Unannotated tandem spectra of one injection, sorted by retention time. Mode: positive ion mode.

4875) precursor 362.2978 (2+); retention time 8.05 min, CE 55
Big peaks (>50%)	102.0918
Mid-size peaks (10-50%)	81.0706	84.0815	123.1171	178.0779	179.0858	283.2633	340.3210
Small peaks (<10%)	57.0707	58.0660	62.0609	67.0550	85.0654	95.0861	103.0951	128.1073	145.0498	180.0892	202.1074	284.2670	304.8730

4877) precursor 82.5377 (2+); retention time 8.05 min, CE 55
Big peaks (>50%)	56.9656	71.0299
Mid-size peaks (10-50%)	55.0550	58.5055	67.5106	76.5160	80.0351	82.5378	100.0250
Small peaks (<10%)	62.0247	67.0424	72.0285	79.0186	121.9583

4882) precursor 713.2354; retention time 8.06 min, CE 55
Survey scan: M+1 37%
Big peaks (>50%)	179.0858
Mid-size peaks (10-50%)	136.0619	178.0779	180.0891
Small peaks (<10%)	304.8774

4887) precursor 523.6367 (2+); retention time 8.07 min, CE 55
Big peaks (>50%)	179.0858
Mid-size peaks (10-50%)	171.9919	178.0779	180.0891	190.0024
Small peaks (<10%)	86.0606	132.0657	208.0131	231.0656	241.0537	273.0436

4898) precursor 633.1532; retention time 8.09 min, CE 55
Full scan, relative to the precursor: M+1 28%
Big peaks (>50%)	179.0857
Mid-size peaks (10-50%)	56.9656	175.9868	176.0136	178.0778	193.9974	194.0242	241.0537	253.0536	255.0330	271.0643	273.0435
Small peaks (<10%)	118.0082	136.0186	180.0891	187.0292	199.0293	223.0431	259.0645	291.0543	296.0596	304.8735	324.0544	336.0540	354.0651

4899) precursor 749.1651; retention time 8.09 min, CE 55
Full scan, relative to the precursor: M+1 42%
Big peaks (>50%)	56.9657	190.0026
Mid-size peaks (10-50%)	70.0659	171.9920	178.0779	179.0860	241.0538	273.0435
Small peaks (<10%)	180.0892	195.0079	208.0134	213.0184	255.0330	259.0644

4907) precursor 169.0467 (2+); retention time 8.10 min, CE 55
Big peaks (>50%)	178.0779	179.0860
Mid-size peaks (10-50%)	56.9656	130.0179	150.0075	180.0894
Small peaks (<10%)	70.0659	72.9605	93.0580	117.9815	118.0352	136.0460	148.0282	173.0233	203.9134	304.8691

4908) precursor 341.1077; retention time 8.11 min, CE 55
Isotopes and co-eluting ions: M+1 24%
Big peaks (>50%)	178.0779	179.0859
Mid-size peaks (10-50%)	140.0134	180.0891
Small peaks (<10%)	97.0081	122.0032	136.0185

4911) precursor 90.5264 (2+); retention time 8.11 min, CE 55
Big peaks (>50%)	113.9641
Mid-size peaks (10-50%)	56.9656	65.0395	65.9060	65.9397	68.9529	72.9378	76.5158	80.9114	87.0047	115.9646	131.9743
Small peaks (<10%)	51.1998	59.4986	59.5284	59.7034	65.8954	66.6286	68.4921	71.2724	71.3342	73.2490	75.5916	116.9726	132.6482	135.6661	156.3586	172.8189

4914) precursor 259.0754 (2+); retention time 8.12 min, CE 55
Big peaks (>50%)	178.0779	179.0860
Mid-size peaks (10-50%)	180.0891	241.0537	273.0435
Small peaks (<10%)	99.9711	117.9816	253.0538	255.0331	271.0643	291.0539

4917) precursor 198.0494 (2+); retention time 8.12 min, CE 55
Big peaks (>50%)	153.0703	154.9076	176.0135	178.0780	179.0861	202.2753
Mid-size peaks (10-50%)	70.0659	78.9978	91.0549	97.0081	108.0687	121.0080	125.0028	139.0184	152.0626	154.0736	174.0253	174.9851	180.0892	194.0243	304.8714
Small peaks (<10%)	71.6269	99.9484	106.9924	139.0866	141.0701	148.0187	288.0999

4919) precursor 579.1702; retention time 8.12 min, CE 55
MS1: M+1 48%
Big peaks (>50%)	179.0857
Mid-size peaks (10-50%)	135.0346	178.0779
Small peaks (<10%)	108.0240	122.0032	124.0188	133.0190	136.0550	137.0390	140.0135	151.0296	180.0449	180.0890

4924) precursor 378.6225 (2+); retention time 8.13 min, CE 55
Big peaks (>50%)	179.0858
Mid-size peaks (10-50%)	178.0779	180.0891
Small peaks (<10%)	241.0537	253.0535	271.0643	273.0436

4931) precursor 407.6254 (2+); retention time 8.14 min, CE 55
Big peaks (>50%)	178.0779	179.0859
Mid-size peaks (10-50%)	180.0891	271.0645
Small peaks (<10%)	150.0076	176.0234	241.0537	253.0537	273.0435

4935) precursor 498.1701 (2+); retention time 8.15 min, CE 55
Big peaks (>50%)	179.0859
Mid-size peaks (10-50%)	178.0779	180.0892	241.0538	253.0538	271.0644	273.0435
Small peaks (<10%)	296.0597

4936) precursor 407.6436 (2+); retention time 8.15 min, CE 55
Big peaks (>50%)	178.0779	179.0859
Mid-size peaks (10-50%)	150.0076	180.0890	253.0539	273.0434
Small peaks (<10%)	158.0125	176.0233	241.0536	255.0333	271.0643

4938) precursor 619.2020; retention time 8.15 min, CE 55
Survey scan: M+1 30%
Big peaks (>50%)	178.0779	179.0858
Mid-size peaks (10-50%)	118.0083	118.0447	131.0398	134.0395	136.0551
Small peaks (<10%)	120.0239	136.0187	157.0554	180.0450	180.0891

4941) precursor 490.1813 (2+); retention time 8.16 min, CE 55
Big peaks (>50%)	179.0858
Mid-size peaks (10-50%)	178.0779	180.0891
Small peaks (<10%)	70.0659

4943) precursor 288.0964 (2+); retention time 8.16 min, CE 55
Big peaks (>50%)	178.0779	179.0859
Mid-size peaks (10-50%)	176.0233	180.0891	241.0538	273.0435
Small peaks (<10%)	56.9656	99.9711	150.0076	158.0126	253.0534	255.0328	259.0647	271.0642

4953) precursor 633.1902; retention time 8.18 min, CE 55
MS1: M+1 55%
Big peaks (>50%)	56.9656	175.9869	179.0858	241.0538	273.0436
Mid-size peaks (10-50%)	158.0127	171.9920	176.0235	178.0779	190.0025	193.9975	223.0432	253.0538	255.0330	259.0645	271.0645	291.0542	336.0547	354.0652
Small peaks (<10%)	176.0140	180.0891	194.0341	199.0028	242.0572	264.0699	271.0284	296.0596	324.0545

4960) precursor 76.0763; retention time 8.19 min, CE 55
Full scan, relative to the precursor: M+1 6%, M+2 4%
Big peaks (>50%)	58.0660
Small peaks (<10%)	76.0764

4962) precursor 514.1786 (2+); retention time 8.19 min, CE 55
Big peaks (>50%)	179.0858
Mid-size peaks (10-50%)	178.0779	180.0891
Small peaks (<10%)	165.0088	183.0193

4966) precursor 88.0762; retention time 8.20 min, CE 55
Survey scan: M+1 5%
Big peaks (>50%)	88.0763
Small peaks (<10%)	66.0121	70.0659	80.1087	81.0242

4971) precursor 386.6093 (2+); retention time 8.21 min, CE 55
Big peaks (>50%)	178.0779	179.0859
Mid-size peaks (10-50%)	180.0891
Small peaks (<10%)	165.0701	202.0520	225.9697	239.0156

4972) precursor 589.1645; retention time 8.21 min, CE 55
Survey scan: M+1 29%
Big peaks (>50%)	179.0858	241.0537	273.0435
Mid-size peaks (10-50%)	56.9656	100.9915	128.9861	146.9966	178.0778	190.0024	208.0131	223.0432	253.0537	255.0329	259.0643	264.0696	271.0286	271.0642	291.0541	296.0596
Small peaks (<10%)	119.0018	171.9919	180.0892	213.0183	242.0571	274.0466	284.0595	294.0804	350.0699

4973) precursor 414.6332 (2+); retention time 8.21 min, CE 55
Big peaks (>50%)	179.0858
Mid-size peaks (10-50%)	164.0232	178.0779	180.0891
Small peaks (<10%)	182.0337	219.0195

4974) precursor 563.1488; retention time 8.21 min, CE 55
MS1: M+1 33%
Big peaks (>50%)	179.0857
Mid-size peaks (10-50%)	178.0779	180.0890
Small peaks (<10%)	84.9604	183.0194	241.0537	273.0435

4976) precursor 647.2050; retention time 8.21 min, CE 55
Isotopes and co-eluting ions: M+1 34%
Big peaks (>50%)	179.0858	241.0537	273.0435
Mid-size peaks (10-50%)	56.9656	100.9915	119.0020	128.9862	132.0238	146.9967	164.0500	176.0231	178.0779	190.0025	208.0131	253.0538	255.0331	259.0644	264.0699	271.0643	291.0542	296.0597
Small peaks (<10%)	158.0127	171.9919	180.0891	223.0432	271.0285	338.0697	368.0810

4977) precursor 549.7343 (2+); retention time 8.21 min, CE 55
Big peaks (>50%)	178.0779	179.0859
Mid-size peaks (10-50%)	180.0892

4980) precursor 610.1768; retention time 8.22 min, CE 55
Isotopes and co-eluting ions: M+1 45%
Big peaks (>50%)	179.0858
Mid-size peaks (10-50%)	165.0089	178.0779	180.0890	183.0194
Small peaks (<10%)	96.0242	106.0084	122.0032	124.0188	140.0135	149.9980	168.0085

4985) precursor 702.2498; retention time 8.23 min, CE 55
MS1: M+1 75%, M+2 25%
Big peaks (>50%)	179.0859	241.0537	253.0538	273.0435
Mid-size peaks (10-50%)	56.9656	100.9915	128.9862	146.9967	170.0491	175.9868	178.0779	180.0892	184.0647	187.0755	188.0596	190.0025	193.9975	208.0130	213.0548	223.0432	227.0705	231.0655	245.0811	255.0330	259.0643	271.0643	291.0541	296.0597

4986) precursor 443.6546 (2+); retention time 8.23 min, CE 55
Big peaks (>50%)	179.0858
Mid-size peaks (10-50%)	178.0779	180.0891
Small peaks (<10%)	164.0232

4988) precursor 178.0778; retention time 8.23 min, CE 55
Big peaks (>50%)	178.0773
Small peaks (<10%)	176.0622

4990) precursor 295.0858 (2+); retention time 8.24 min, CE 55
Big peaks (>50%)	178.0779	179.0859	241.0537	273.0435
Mid-size peaks (10-50%)	56.9656	99.9711	117.9815	135.9919	164.0232	180.0892	182.0338	255.0331	259.0645	291.0543
Small peaks (<10%)	128.0021	146.0127	223.0434	253.0539	264.0700	271.0280	271.0645

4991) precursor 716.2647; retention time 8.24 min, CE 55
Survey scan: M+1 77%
Big peaks (>50%)	179.0858	227.0704	241.0537	245.0811	253.0537	271.0642	273.0435
Mid-size peaks (10-50%)	56.9656	100.9915	128.9862	146.9966	178.0779	184.0647	190.0024	201.0911	202.0752	208.0130	219.1018	223.0431	255.0329	259.0644	268.0970	291.0541	296.0596	350.0702	368.0809
Small peaks (<10%)	119.0019	338.0701

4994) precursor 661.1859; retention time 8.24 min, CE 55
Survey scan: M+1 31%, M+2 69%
Big peaks (>50%)	179.0858	241.0537	253.0537	273.0435
Mid-size peaks (10-50%)	56.9656	100.9915	119.0019	128.9862	146.9966	164.0500	178.0779	180.0890	186.0076	190.0025	204.0182	208.0130	223.0432	255.0330	259.0644	264.0698	271.0643	291.0542	296.0596	350.0702	368.0809
Small peaks (<10%)	171.9918	271.0287	338.0697

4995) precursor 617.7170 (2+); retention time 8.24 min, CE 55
Big peaks (>50%)	179.0858
Mid-size peaks (10-50%)	178.0779	180.0891
Small peaks (<10%)	165.0701

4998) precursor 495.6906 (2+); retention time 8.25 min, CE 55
Big peaks (>50%)	178.0779	179.0858
Mid-size peaks (10-50%)	180.0891
Small peaks (<10%)	70.0659	299.0375

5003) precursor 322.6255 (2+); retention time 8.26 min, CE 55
Big peaks (>50%)	178.0779	179.0858
Mid-size peaks (10-50%)	165.0701	201.0912	245.0810
Small peaks (<10%)	180.0891	184.0646	219.1019	227.0705

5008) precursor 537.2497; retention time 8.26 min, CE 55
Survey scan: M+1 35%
Big peaks (>50%)	130.0653	179.0857
Mid-size peaks (10-50%)	178.0779
Small peaks (<10%)	131.0686	169.0973	170.0602	180.0890

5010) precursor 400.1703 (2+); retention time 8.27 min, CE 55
Big peaks (>50%)	178.0779	179.0859
Mid-size peaks (10-50%)	180.0891	228.0657
Small peaks (<10%)	296.1285

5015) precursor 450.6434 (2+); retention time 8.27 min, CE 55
Big peaks (>50%)	179.0858
Mid-size peaks (10-50%)	127.0868	178.0778	180.0891
Small peaks (<10%)	72.0815	84.0814	183.1494	211.1443

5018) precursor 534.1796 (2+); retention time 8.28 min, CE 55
Big peaks (>50%)	179.0858
Mid-size peaks (10-50%)	178.0779	180.0891
Small peaks (<10%)	164.0232

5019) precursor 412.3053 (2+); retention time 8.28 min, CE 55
Big peaks (>50%)	81.0705	84.0814	102.0918	123.1171	145.0497	179.0858	202.1075	283.2633
Mid-size peaks (10-50%)	58.0659	71.0864	72.0815	91.0548	95.0861	99.0446	101.0238	128.1073	129.1025	140.1435	164.0231	178.0779	180.0890	284.2668	340.3214
Small peaks (<10%)	62.0609	67.0550	86.0971	203.1112	324.2176

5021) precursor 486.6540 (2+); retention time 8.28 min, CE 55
Big peaks (>50%)	179.0858
Mid-size peaks (10-50%)	178.0779	180.0891	241.0538	253.0537	271.0643	273.0435
Small peaks (<10%)	190.0024	208.0131	255.0330	350.0707	368.0808

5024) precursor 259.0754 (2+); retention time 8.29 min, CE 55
Big peaks (>50%)	178.0779	179.0860
Mid-size peaks (10-50%)	180.0891	241.0536	255.0330	273.0435
Small peaks (<10%)	99.9711	202.4622	223.0430	253.0538	271.0643	291.0545

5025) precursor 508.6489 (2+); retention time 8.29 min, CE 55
Big peaks (>50%)	178.0779	179.0858
Mid-size peaks (10-50%)	180.0891	190.0024
Small peaks (<10%)	208.0130	241.0537	253.0537	271.0642	273.0433	350.0702	368.0809

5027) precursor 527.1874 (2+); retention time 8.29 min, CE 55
Big peaks (>50%)	179.0858
Mid-size peaks (10-50%)	178.0779	180.0891
Small peaks (<10%)	132.0238	149.0503

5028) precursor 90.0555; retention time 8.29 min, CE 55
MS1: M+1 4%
Big peaks (>50%)	90.0556
Mid-size peaks (10-50%)	58.9330	58.9928	61.0275	65.9474	66.0867

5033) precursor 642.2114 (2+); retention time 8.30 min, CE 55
Big peaks (>50%)	179.0858
Mid-size peaks (10-50%)	178.0779	180.0891	241.0537	253.0538	271.0642	273.0435	368.0809
Small peaks (<10%)	190.0025	208.0132	255.0330	350.0702

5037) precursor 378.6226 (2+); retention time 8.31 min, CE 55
Big peaks (>50%)	179.0859
Mid-size peaks (10-50%)	178.0780	180.0890	241.0539	253.0539	271.0644	273.0435
Small peaks (<10%)	99.9711	203.8086	255.0331

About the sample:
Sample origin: Bacteroides thetaiotaomicron
Instrument: Thermo Q-Exactive HF
Study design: Stable isotope-resolved metabolomics of polyamine biosynthesis by gut microbes. Fecal microbes from healthy humans and mice, and single Bacteroides strains, were incubated anaerobically with 13C-labelled inulin. Human and mouse microbiomes are compared.
Strain: ATCC 29148
Method: Fmoc-derivatization-LC-HRMS
Time: 24 h
Material: microbial cells
Treatment: 13C-labelled inulin tracer
Project: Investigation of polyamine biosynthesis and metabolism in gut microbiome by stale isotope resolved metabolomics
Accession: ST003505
